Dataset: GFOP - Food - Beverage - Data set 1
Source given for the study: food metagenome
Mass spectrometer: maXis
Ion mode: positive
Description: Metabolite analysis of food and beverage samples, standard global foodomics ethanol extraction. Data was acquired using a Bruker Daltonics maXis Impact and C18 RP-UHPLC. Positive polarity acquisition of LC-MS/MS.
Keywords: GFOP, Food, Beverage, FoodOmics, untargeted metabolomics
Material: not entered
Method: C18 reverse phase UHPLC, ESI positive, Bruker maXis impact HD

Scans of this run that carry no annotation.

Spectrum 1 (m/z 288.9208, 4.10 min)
90.977 100
137.153 2
139.116 2
215.144 3
220.934 29
226.180 11
237.908 5
242.907 4

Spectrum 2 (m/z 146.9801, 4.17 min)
64.928 15
69.034 4
83.013 7
84.960 5
88.953 4
92.018 5
97.007 3
105.954 7
122.020 5
123.964 100
124.015 26
146.980 4

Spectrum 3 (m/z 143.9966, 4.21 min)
56.965 13
62.929 2
70.013 19
79.018 100
80.016 2
81.014 3
84.960 25
88.023 43
102.970 4
120.024 2
120.981 2
121.966 15
122.019 12

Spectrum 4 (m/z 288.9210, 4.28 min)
84.960 3
90.977 100
96.942 2
158.964 2
220.934 31
224.897 3
226.181 10
242.907 5

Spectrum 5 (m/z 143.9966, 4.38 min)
56.965 12
62.929 2
70.013 17
79.018 100
80.016 2
81.014 2
84.960 21
88.023 45
102.970 5
120.024 2
121.966 15
122.019 11

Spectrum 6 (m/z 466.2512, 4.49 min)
64.978 4
71.984 5
80.948 4
126.115 4
142.048 16
174.972 4
220.131 10
230.274 4
266.136 5
319.198 9
335.735 5
347.197 6
365.204 20
404.253 9
466.252 100

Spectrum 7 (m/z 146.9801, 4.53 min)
64.928 16
69.034 2
83.013 4
92.018 4
97.008 3
105.954 9
122.019 3
123.023 2
123.964 100
124.015 20
146.980 4

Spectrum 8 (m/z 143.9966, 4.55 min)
56.965 12
62.929 3
70.013 17
79.018 100
80.016 2
81.014 3
84.960 18
88.023 43
102.970 4
121.966 17
122.019 11

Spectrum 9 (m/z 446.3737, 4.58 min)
158.961 4
236.295 4
411.337 21
429.351 31
446.375 100

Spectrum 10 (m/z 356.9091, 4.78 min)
80.948 6
86.028 5
90.977 100
107.064 4
215.059 6
220.935 62
240.065 5
288.921 19
298.053 5
316.025 5

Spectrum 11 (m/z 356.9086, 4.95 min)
61.994 3
80.948 6
90.977 100
91.058 5
91.079 3
99.042 4
166.805 4
178.017 4
217.117 4
220.935 59
232.116 4
241.877 5
288.921 20

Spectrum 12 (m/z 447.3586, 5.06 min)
95.886 5
101.133 5
102.889 5
134.879 5
248.951 5
430.336 18
447.358 100

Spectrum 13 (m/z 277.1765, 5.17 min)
77.047 5
84.960 8
87.044 6
90.977 7
146.858 6
172.096 9
212.948 7
213.923 10
230.955 8
235.169 12
273.078 5
277.177 100

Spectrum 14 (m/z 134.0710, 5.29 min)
71.029 37
75.949 2
80.034 4
81.014 3
87.100 11
88.021 3
90.001 12
90.020 19
91.000 4
99.006 5
116.071 3
122.021 3
134.071 100

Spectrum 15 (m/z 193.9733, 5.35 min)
58.066 27
107.049 4
111.968 2
135.044 100

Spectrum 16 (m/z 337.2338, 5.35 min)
56.960 2
80.948 7
114.881 2
127.037 2
140.068 7
153.962 2
153.975 2
214.917 2
220.061 2
232.928 9
337.235 100

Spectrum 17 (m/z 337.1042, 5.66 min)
66.972 5
78.980 5
80.948 51
82.945 7
125.022 6
130.172 7
140.068 9
176.873 7
200.137 6
232.928 10
243.132 6
244.974 6
250.939 7
298.176 7
337.105 100

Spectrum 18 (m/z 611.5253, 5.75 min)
58.075 3
194.965 3
594.503 17
595.491 5
611.526 100

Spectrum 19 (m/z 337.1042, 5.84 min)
80.948 38
122.120 6
150.968 6
232.928 23
233.108 6
250.939 8
278.894 6
337.104 100

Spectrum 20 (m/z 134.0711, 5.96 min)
51.940 3
71.029 66
78.002 2
80.034 11
87.099 5
89.002 5
90.001 34
90.020 10
91.000 15
99.006 17
100.006 5
107.049 3
119.950 3
134.071 100

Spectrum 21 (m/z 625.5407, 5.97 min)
78.997 2
97.040 2
112.996 2
146.995 2
210.178 2
469.197 2
494.841 2
523.126 2
608.515 19
609.517 3
625.541 100

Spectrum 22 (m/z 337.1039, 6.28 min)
80.948 47
82.945 8
89.060 5
140.068 10
147.848 7
210.906 7
214.921 7
232.928 12
337.105 100

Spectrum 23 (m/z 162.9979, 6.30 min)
59.947 6
73.096 6
80.945 9
84.960 26
100.024 36
105.034 95
113.964 10
116.966 28
117.055 7
118.035 9
138.124 8
139.982 100
140.030 84
149.034 7

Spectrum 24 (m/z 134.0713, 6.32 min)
62.024 2
71.029 48
78.975 3
80.035 11
81.014 3
84.118 2
87.100 4
89.002 3
90.001 43
90.020 9
91.001 6
99.006 18
107.049 3
117.960 3
119.958 4
121.957 3
134.071 100

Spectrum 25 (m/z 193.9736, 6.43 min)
58.066 28
107.049 4
111.968 3
135.044 100

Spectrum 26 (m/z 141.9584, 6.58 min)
56.965 7
70.013 18
79.018 100
88.023 48

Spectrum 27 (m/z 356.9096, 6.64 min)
70.916 2
80.948 5
90.977 100
145.946 2
160.204 2
177.092 3
219.981 3
220.935 65
260.721 3
288.922 26
337.156 2

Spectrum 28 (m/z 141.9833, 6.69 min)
56.965 8
70.013 17
79.018 100
88.023 49

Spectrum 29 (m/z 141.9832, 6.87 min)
56.965 8
70.013 17
79.018 100
88.023 48

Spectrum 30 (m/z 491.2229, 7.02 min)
59.050 21
62.982 44
68.909 3
77.901 3
80.948 5
90.977 7
101.094 3
102.977 16
120.987 76
301.209 5
315.227 6
419.238 100
420.241 14

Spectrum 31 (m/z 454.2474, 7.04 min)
90.977 10
124.865 9
238.748 7
272.141 8
313.204 100
331.216 35
351.222 27
355.219 10
369.232 26

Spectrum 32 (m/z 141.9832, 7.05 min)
56.965 7
70.013 18
79.018 100
88.023 49

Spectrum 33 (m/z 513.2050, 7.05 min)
62.982 17
89.060 8
104.992 16
133.086 3
142.969 3
162.998 100
184.980 10
359.218 3

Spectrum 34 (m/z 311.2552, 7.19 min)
50.952 3
80.948 4
82.945 4
90.977 28
107.967 36
123.041 5
158.964 8
311.255 100

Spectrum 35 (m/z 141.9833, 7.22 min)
56.965 8
70.013 18
79.018 100
88.023 50
97.028 2
118.967 2

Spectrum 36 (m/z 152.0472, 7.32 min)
59.073 5
78.999 7
79.018 4
87.004 23
88.004 100
88.023 16
89.002 17
97.010 52
98.007 10
100.014 19
106.015 3
109.019 4
111.020 26
112.018 3
113.964 7
115.964 22
117.960 4
128.019 5
131.974 4
133.975 13
138.980 11
152.047 21

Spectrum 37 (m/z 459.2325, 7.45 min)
50.943 5
58.946 4
62.982 49
88.997 86
90.976 5
111.034 5
116.992 79
118.972 9
120.987 7
160.982 100
206.063 6
301.211 96
327.227 11
355.224 20
371.253 7
419.237 12
427.937 7
459.234 62

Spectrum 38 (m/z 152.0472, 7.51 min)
58.066 3
59.073 4
78.999 6
79.018 2
87.004 15
88.004 100
89.002 16
97.010 48
98.007 8
100.014 16
109.019 4
111.020 24
112.018 4
113.964 5
115.964 24
116.972 3
117.959 3
128.019 3
131.974 3
133.975 12
138.980 11
152.047 13

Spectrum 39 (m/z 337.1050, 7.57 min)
62.982 6
64.978 7
71.975 8
80.948 53
82.945 7
90.977 41
110.946 7
180.167 6
184.888 10
200.864 6
278.692 8
337.104 100

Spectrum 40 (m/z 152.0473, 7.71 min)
59.073 3
78.999 8
87.004 9
88.004 100
89.002 18
97.010 48
98.007 8
100.014 19
106.015 2
109.019 3
111.020 27
112.018 5
113.964 3
115.964 22
116.972 3
117.960 3
133.975 13
135.971 2
138.980 10
152.047 10

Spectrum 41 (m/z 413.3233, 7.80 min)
80.948 4
82.945 3
88.091 2
90.977 14
93.896 3
216.924 3
400.031 3
413.326 100

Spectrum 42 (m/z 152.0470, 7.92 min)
78.999 7
87.004 6
88.004 100
89.002 20
97.009 54
98.007 9
100.014 18
109.020 3
111.020 30
112.018 5
113.964 2
115.964 22
116.972 4
117.959 4
133.975 14
138.980 10
152.047 7

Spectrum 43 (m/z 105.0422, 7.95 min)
58.066 16
60.081 100
61.084 7
64.016 42
105.044 22

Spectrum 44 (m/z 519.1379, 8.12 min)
73.047 14
91.057 33
149.045 20
167.055 52
221.084 2
223.064 3
225.043 6
239.095 10
281.050 12
283.030 7
299.061 100
300.062 15
344.977 21
359.028 11
415.039 10
447.344 2

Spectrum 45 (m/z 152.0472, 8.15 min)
59.073 2
78.999 7
87.004 5
88.004 100
89.002 18
97.010 51
98.007 8
100.014 18
106.015 2
109.019 3
111.020 28
112.018 4
115.964 21
116.972 3
117.959 3
133.975 12
135.970 2
138.980 10
152.047 8

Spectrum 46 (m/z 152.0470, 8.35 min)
78.999 6
87.004 5
88.004 100
89.002 16
97.009 53
98.007 8
100.014 20
106.015 3
109.019 2
111.020 29
112.018 4
115.964 19
116.972 3
117.959 3
133.975 13
135.970 2
138.980 11
152.047 6

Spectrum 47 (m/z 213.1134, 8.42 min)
83.085 3
88.076 21
131.930 6
149.940 26
213.113 100

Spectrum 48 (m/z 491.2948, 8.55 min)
90.977 33
423.308 100
424.311 12

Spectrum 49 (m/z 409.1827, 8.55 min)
55.055 4
57.070 42
59.991 19
89.042 4
116.053 81
117.056 2
128.143 2
156.139 2
172.115 100
173.119 4
204.087 21

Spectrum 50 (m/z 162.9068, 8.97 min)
54.982 43
60.081 96
80.948 57
87.044 48
89.033 54
90.977 71
102.091 51
103.039 83
105.034 88
122.071 100
140.145 50

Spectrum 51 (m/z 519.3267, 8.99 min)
90.977 38
451.339 100
452.342 11

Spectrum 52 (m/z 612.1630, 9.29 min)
73.047 8
91.057 20
223.064 41
224.064 4
225.043 30
226.043 2
227.022 5
268.978 3
281.050 12
283.030 4
285.009 14
297.082 15
299.061 100
300.061 11
355.070 46
356.070 6
371.101 4
373.081 5

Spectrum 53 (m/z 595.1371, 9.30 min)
73.047 8
91.057 28
167.055 3
223.064 15
225.043 27
227.022 6
281.051 10
283.030 7
285.009 16
297.082 5
299.061 100
300.062 10
355.070 33
356.070 3
359.029 2
429.091 2

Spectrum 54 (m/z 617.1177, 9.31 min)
73.047 17
91.057 34
93.054 5
223.064 34
224.065 17
225.042 20
225.061 36
226.042 15
226.061 9
227.040 26
283.048 11
287.006 18
299.057 30
300.059 42
301.058 100
302.059 46
303.055 40
356.071 7
357.068 44
358.067 30
359.067 35
617.118 94

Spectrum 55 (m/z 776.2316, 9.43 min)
73.047 72
91.057 95
149.045 17
167.055 38
223.064 40
225.043 29
227.022 5
239.095 6
268.978 10
281.050 10
285.009 57
286.009 5
297.082 10
299.061 90
300.061 10
355.070 100
356.070 13
359.028 51
360.029 6
371.101 28
373.081 7
429.089 20
